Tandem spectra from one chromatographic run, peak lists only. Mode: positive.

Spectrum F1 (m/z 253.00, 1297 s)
strong (>30%): 98.9843 174.9922 176.9892
medium (5-30%): 245.9746
weak (<5%): 81.9970 97.1029 119.8428 133.0442 138.0597 141.9055 166.9210 211.1017 217.0555 251.2473

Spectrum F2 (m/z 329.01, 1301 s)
strong (>30%): 174.9921 250.9999 252.9969
medium (5-30%): 98.9843 176.9891 252.0033 273.8178
weak (<5%): 252.2616

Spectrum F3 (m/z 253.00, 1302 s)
strong (>30%): 98.9843 174.9921 176.9891
medium (5-30%): 73.0456 92.0809 96.9152 128.9574 158.1129 190.1114 204.2398 226.0100

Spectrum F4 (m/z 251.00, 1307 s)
strong (>30%): 98.9843 174.9922
weak (<5%): 59.9422 63.0657 81.9572 84.9026 97.1191 127.1505 137.1302 148.0778 170.8190 185.9200 197.8435 227.0787 240.9942

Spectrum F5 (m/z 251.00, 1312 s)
strong (>30%): 98.9843 174.9921
weak (<5%): 67.0752 73.0019 76.9315 79.0278 80.9767 104.0512 147.0688 147.8629 161.0261 217.2536

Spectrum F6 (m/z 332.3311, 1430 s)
strong (>30%): 240.2682
medium (5-30%): 241.2717 254.9941 273.8181
weak (<5%): 176.9890 252.9969

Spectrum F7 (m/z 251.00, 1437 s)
strong (>30%): 98.9842 174.9921
weak (<5%): 57.9233 68.0028 108.8938 109.0270 133.0402 152.9505 158.9259 196.1892 210.2369 248.7398

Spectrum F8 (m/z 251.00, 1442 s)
strong (>30%): 98.9844 174.9923
weak (<5%): 77.9297 151.9481 176.1736 187.1565 210.1328 248.1221

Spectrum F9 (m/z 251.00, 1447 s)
strong (>30%): 98.9842 174.9920
weak (<5%): 57.0483 68.0653 116.9854 127.0248 130.1481 134.9450 144.8343 153.1796 167.0230 167.9499 190.2138 225.9490 243.0200

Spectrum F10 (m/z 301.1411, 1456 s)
strong (>30%): 245.0783
medium (5-30%): 273.8182
weak (<5%): 108.0182 114.9342 154.9478 175.9001 185.0716 197.8116 237.7359 240.9909 251.9978 252.2910 264.1024 266.1657 266.2611 284.0782

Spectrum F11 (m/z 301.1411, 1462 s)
strong (>30%): 245.0780
medium (5-30%): 246.0824 266.0406 271.9718 272.2911 272.3262 272.7053 272.7298 272.7427 272.7577 272.8020 272.8853 273.0521 273.8181 284.0787
weak (<5%): 210.8924 213.7637 253.8638 258.7634 272.2355 272.9114 279.0349

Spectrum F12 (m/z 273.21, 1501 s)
strong (>30%): 217.1436 259.1904
medium (5-30%): 185.1174 203.1278
weak (<5%): 121.1014 139.1119 149.0963

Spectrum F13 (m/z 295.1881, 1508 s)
strong (>30%): 189.0544 273.8179
medium (5-30%): 84.9435 89.0811 140.8998 147.0442 157.0190 157.1950 168.0409 171.0436 175.0619 189.0907 190.0578 252.2740 265.7282 277.2160 284.0778

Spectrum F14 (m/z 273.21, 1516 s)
strong (>30%): 217.1435 259.1903
medium (5-30%): 185.1173 203.1278
weak (<5%): 139.1118 149.0962

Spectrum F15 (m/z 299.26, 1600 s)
strong (>30%): 273.8177 299.2575
medium (5-30%): 197.9640 213.0133 245.1608 252.3119 263.2359 265.9971 274.1345 281.2482 284.0786 290.3153 291.8137

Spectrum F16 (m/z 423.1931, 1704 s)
strong (>30%): 279.1743 301.1561
medium (5-30%): 133.0649 239.1490 240.1519 273.0510 273.8175 280.1779 284.0787 302.1602 342.1830
weak (<5%): 117.1066 161.9245 244.9412 252.2968 271.9107 272.9556 274.8641 280.7959 310.8729 319.1663 334.9240

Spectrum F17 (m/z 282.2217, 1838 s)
strong (>30%): 134.0963 210.1272 211.1353 247.2414 265.2520 273.8180
medium (5-30%): 73.9018 100.9646 135.0997 212.1380 225.1118 225.1506 263.2389 264.1037 266.2534 271.8098
weak (<5%): 83.9247 102.0493 133.1056 250.9912 265.9681 273.7165

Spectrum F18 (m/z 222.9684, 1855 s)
strong (>30%): 160.9764
medium (5-30%): 98.9842 124.9998
weak (<5%): 58.0865 63.0783 70.0797 112.1273 129.8390 131.1761 135.9812 136.8842 147.9703 159.9906 176.7904 178.1217

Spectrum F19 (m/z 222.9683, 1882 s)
strong (>30%): 160.9762
medium (5-30%): 98.9842 124.9996
weak (<5%): 71.8870 74.0688 97.0940 114.9203 147.9888 153.1714 155.0034 193.0776

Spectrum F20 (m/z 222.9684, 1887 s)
strong (>30%): 160.9763
medium (5-30%): 63.0706 74.0836 98.9841 124.9998
weak (<5%): 55.0617 77.1065 90.9682 106.1467 110.1447 122.0546 144.9258 155.9858 162.9067 166.9693 185.8685 196.8993 207.1909

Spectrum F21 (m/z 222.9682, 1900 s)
strong (>30%): 160.9761
medium (5-30%): 75.9236 92.9843 98.9840 124.9997 137.0473 151.1765 152.8380 173.0775 184.8530 200.0773
weak (<5%): 65.9160 129.9006 131.1124 198.9857 210.2087 212.0410

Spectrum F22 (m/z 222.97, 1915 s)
strong (>30%): 160.9762
medium (5-30%): 63.0784 121.1330 123.0548 124.9998 156.8881 187.2217
weak (<5%): 53.0415 55.0498 64.9134 66.9580 108.9575

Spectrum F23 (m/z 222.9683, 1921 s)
strong (>30%): 160.9762
medium (5-30%): 54.0742 66.9065 92.8771 98.9840 112.1234 124.9994 162.0462 162.9979 170.2084 176.0976 184.7891 187.9942

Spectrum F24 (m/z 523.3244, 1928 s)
strong (>30%): 463.3017
medium (5-30%): 273.8176 365.2651 403.2807 464.3051
weak (<5%): 366.2684 381.2983

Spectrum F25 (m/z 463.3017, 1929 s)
strong (>30%): 403.2807
medium (5-30%): 273.8177 381.2990 404.2841
weak (<5%): 264.1036 448.5151

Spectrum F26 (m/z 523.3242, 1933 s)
strong (>30%): 463.3015
medium (5-30%): 273.8177 365.2651 403.2805 464.3049
weak (<5%): 366.2689 381.2988

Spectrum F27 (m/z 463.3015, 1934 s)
strong (>30%): 273.8177 403.2807
medium (5-30%): 381.3000 404.2844 448.5053
weak (<5%): 132.9787 155.1041 158.9008 182.7979 185.8847 210.9767 232.1157 252.2859 264.1019 266.0092 267.7746 273.2762 276.0079 284.0778 289.2945 358.6996 394.1235

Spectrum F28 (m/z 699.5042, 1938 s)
strong (>30%): 586.4170 587.4196 669.4894
medium (5-30%): 273.8177 448.4974 487.3502 540.4123 554.4282 600.4328 601.4367 670.4948
weak (<5%): 252.2805 273.7388 284.0794 294.2842 431.0437 541.4153 556.4087 568.4066 612.4678 645.8362 686.9590

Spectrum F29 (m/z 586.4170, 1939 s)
strong (>30%): 487.3494
medium (5-30%): 273.8178 284.0786 441.3433 488.3524 556.4073
weak (<5%): 154.9333 171.1396 177.8316 235.1972 252.2824 264.1033 308.1158 364.9066 376.1822 383.2945 393.2036 440.4999 448.5014 523.1041 547.7344 557.4075

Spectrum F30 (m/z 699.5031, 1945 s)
strong (>30%): 273.8177 586.4171 600.4327 601.4367 669.4907
medium (5-30%): 252.2910 264.1027 284.0775 405.1584 418.3815 448.5166 487.3501 554.4282 555.4211 587.4177 612.4661 645.8644 670.4944
weak (<5%): 318.8892 597.0762 651.8461 687.5015

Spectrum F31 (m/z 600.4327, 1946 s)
strong (>30%): 273.8179 487.3495
medium (5-30%): 157.8866 165.9311 168.9400 184.8049 187.9178 202.1470 237.2955 252.2993 266.0418 284.0772 382.8957 448.5312 488.3525 498.7413 523.4783 550.6911 570.4206 596.9425
weak (<5%): 261.7615

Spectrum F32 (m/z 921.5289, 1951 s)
strong (>30%): 273.8175 625.2199 643.2297
medium (5-30%): 284.0775 626.2206 644.2321 645.8857 651.8474 842.0454 903.5134 904.5172
weak (<5%): 264.1028 265.8401 265.8492 448.5330 452.7579 591.7751 698.4422 817.6439

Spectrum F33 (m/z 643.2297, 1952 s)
strong (>30%): 625.2192
medium (5-30%): 236.7757 252.3009 271.8930 272.7262 272.9234 272.9763 273.0546 273.0846 273.8181 284.0776 300.7729 366.2129 448.5338 462.6670 472.1726 491.9412 501.9456 565.1959 567.1052 591.4620 626.2232

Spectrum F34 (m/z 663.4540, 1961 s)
strong (>30%): 551.3270 607.3892
medium (5-30%): 273.8177 495.2652
weak (<5%): 252.2784 264.1014 284.0779 375.6983 448.5161 526.0670 547.7369 548.3812 577.1969 579.9554 645.8661 648.7252 651.8591

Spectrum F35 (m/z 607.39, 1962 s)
strong (>30%): 551.3267
medium (5-30%): 273.8173 495.2639
weak (<5%): 165.8907 184.0001 185.0855 217.2178 252.2915 264.1044 284.0780 313.1399 326.0426 333.2224 334.9533 362.0098 418.4009 448.5188 520.1748 536.9902 552.3292 556.9631 556.9929

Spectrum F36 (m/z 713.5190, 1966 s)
strong (>30%): 600.4322 601.4357 683.5052
medium (5-30%): 273.8211 487.3492 554.4277 555.4311 684.5082
weak (<5%): 252.2969 273.8068 284.0785 448.5248 488.3516 570.4222 582.4202 626.4832 645.8723 695.5079

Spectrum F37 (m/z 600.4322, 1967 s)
strong (>30%): 487.3490
medium (5-30%): 273.8177 488.3523 570.4230
weak (<5%): 252.2984 265.9851 284.0773 441.3448 448.5306 571.4232

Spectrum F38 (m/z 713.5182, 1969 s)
strong (>30%): 600.4322 601.4355 683.5050
medium (5-30%): 487.3496 554.4273 555.4310 684.5080
weak (<5%): 272.7868 273.0499 273.8182 284.0777 448.5317 570.4225 582.4211 626.4798 645.8824 695.5115

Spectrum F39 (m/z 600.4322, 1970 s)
strong (>30%): 487.3490
medium (5-30%): 441.3429 488.3525 570.4221
weak (<5%): 271.8578 272.7307 272.7831 272.8696 272.9088 273.8174 284.0770 374.2649 448.5295 571.4265

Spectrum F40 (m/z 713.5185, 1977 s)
strong (>30%): 600.4329 601.4363 683.5059
medium (5-30%): 273.8179 487.3498 554.4280 684.5090
weak (<5%): 555.4323 570.4237 582.4243 626.4832 645.8829 695.5045

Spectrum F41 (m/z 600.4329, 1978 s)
strong (>30%): 487.3495
medium (5-30%): 273.8179 441.3440 488.3529 570.4226
weak (<5%): 374.2664 571.4257

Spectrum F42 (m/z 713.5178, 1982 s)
strong (>30%): 600.4320 601.4352 683.5047
medium (5-30%): 273.8172 554.4255 602.4350 684.5079
weak (<5%): 265.9975 266.1236 284.0778 448.5473 450.3897 487.3503 555.4290 598.8943 626.4845 633.4037 645.9032 651.8483 665.4025 685.5195 695.5001

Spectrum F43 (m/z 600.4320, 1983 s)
strong (>30%): 273.8173 487.3489
medium (5-30%): 252.3041 264.1037 284.0779 488.3520 570.4224
weak (<5%): 171.8726 201.1293 209.0873 265.9534 265.9923 284.9984 302.2564 406.7561 414.1747 425.1656 448.5323 456.2814 501.8036 556.7421

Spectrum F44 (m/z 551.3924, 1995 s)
strong (>30%): 439.2649
medium (5-30%): 327.1403 440.2684
weak (<5%): 215.0157 273.8175 328.1437

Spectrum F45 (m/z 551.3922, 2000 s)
strong (>30%): 439.2654
medium (5-30%): 327.1406 440.2691
weak (<5%): 215.0159 273.8174 328.1440 480.2917

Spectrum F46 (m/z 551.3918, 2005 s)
strong (>30%): 439.2648
medium (5-30%): 327.1403 440.2683
weak (<5%): 215.0156 273.8174 328.1435

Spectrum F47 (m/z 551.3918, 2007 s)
strong (>30%): 439.2649
medium (5-30%): 327.1402 440.2683
weak (<5%): 215.0157 273.8173 328.1438 441.2710

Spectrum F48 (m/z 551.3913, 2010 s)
strong (>30%): 439.2651
medium (5-30%): 327.1405 440.2686
weak (<5%): 215.0157 273.8173 328.1439 441.2715

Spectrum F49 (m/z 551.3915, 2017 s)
strong (>30%): 439.2648
medium (5-30%): 327.1402 440.2683
weak (<5%): 215.0156 273.8172 328.1438 441.2707

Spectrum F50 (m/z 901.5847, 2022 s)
strong (>30%): 645.3434 659.3589
medium (5-30%): 273.8195 631.3257 646.3467 660.3632
weak (<5%): 252.2901 252.3054 284.0774 408.4374 435.7403 448.5239 645.8705 673.3787 686.1725 688.1868 806.2525 866.6341 877.7184

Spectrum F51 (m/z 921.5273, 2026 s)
strong (>30%): 625.2191 643.2295 903.5135
medium (5-30%): 273.0514 273.8175 626.2167 644.2324 904.5168
weak (<5%): 252.2975 266.0354 272.7852 272.8530 272.9229 273.0157 273.1058 273.3214 448.5249 463.8788 645.8782 651.8610 702.2590 806.2519

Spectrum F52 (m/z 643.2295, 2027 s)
strong (>30%): 273.8173 625.2189
medium (5-30%): 252.2905 284.0782 448.5173 565.1951 626.2227
weak (<5%): 200.2431 221.8777 265.9633 272.9789 399.7483 440.4827 517.2312 520.5178 542.8088 545.4379 547.7433 593.1895 607.2570 611.1973 636.0089

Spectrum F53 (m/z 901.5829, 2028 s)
strong (>30%): 645.3430 659.3582
medium (5-30%): 273.8174 448.5285 631.3267 645.8812 646.3463 660.3632
weak (<5%): 252.2984 254.7450 264.1042 272.2350 284.0775 373.1769 441.2690 651.8464 695.1888 741.5325 756.5359 806.2192 835.3795 840.3297

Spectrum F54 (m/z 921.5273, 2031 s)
strong (>30%): 625.2188 643.2295 903.5141
medium (5-30%): 273.8173 626.2186 644.2326 645.8661
weak (<5%): 252.2909 252.2999 264.1028 265.8987 284.0775 314.9245 334.9044 448.5175 651.8364 715.3806 740.9255 816.2873 817.6306 842.1552 904.5120

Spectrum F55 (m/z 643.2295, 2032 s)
strong (>30%): 273.8175 625.2187
medium (5-30%): 252.2992 284.0769 448.5302 565.1984 611.2025 626.2206
weak (<5%): 189.0620 246.8078 346.3430 367.7448 373.7670 409.1503 441.2852 452.7882 573.6418 587.4938 605.3586 607.2740 610.8286 623.4660

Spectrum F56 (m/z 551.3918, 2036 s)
strong (>30%): 439.2652
medium (5-30%): 273.8176 327.1405 440.2688
weak (<5%): 215.0149 284.0790 328.1440 448.5121 480.2941

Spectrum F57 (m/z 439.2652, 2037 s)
strong (>30%): 327.1403
medium (5-30%): 215.0157 273.8174 328.1435
weak (<5%): 115.9623 134.0279 213.0387 241.9175 248.0146 252.2764 265.9662 284.0769 290.7716 326.3356 327.3986 334.9452 338.8031 341.1693 348.4206 368.1700 374.4052 383.2510

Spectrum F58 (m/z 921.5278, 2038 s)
strong (>30%): 625.2186 643.2296 903.5152
medium (5-30%): 273.8175 626.2244 644.2321
weak (<5%): 264.1042 278.1526 284.0775 353.2966 418.3940 444.5423 448.5106 519.8367 551.0511 634.8489 645.8528 651.8342 817.6354 842.0696 854.7714 904.5092

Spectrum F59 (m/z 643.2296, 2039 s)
strong (>30%): 625.2190
medium (5-30%): 272.7912 273.0513 273.8177 284.0782 448.5163 626.2234
weak (<5%): 172.0179 176.9999 190.9281 210.8274 237.9849 252.2907 256.7228 272.7254 272.8985 272.9398 272.9770 282.0661 402.3607 431.8035 558.9150

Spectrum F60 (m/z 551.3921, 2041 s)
strong (>30%): 439.2653
medium (5-30%): 273.8177 327.1401 440.2686
weak (<5%): 252.2905 264.1035 298.3453 448.5175 513.5527

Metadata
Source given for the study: Bacteria
Instrument: LTQ Orbitrap
Study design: Spore-forming bacteria isolated from marine sediments were fermented and their ethyl acetate extracts profiled by LC-HRMS/MS. Molecular networking was used to compare secondary metabolite production between isolation locations and strains, with medium blanks as controls.
Sample: material: fermentation extract (cells and resin, ethyl acetate); strain: isolate KP026; method: LTQ Orbitrap positive mode; medium: ISP-2 broth with sea salt
Study: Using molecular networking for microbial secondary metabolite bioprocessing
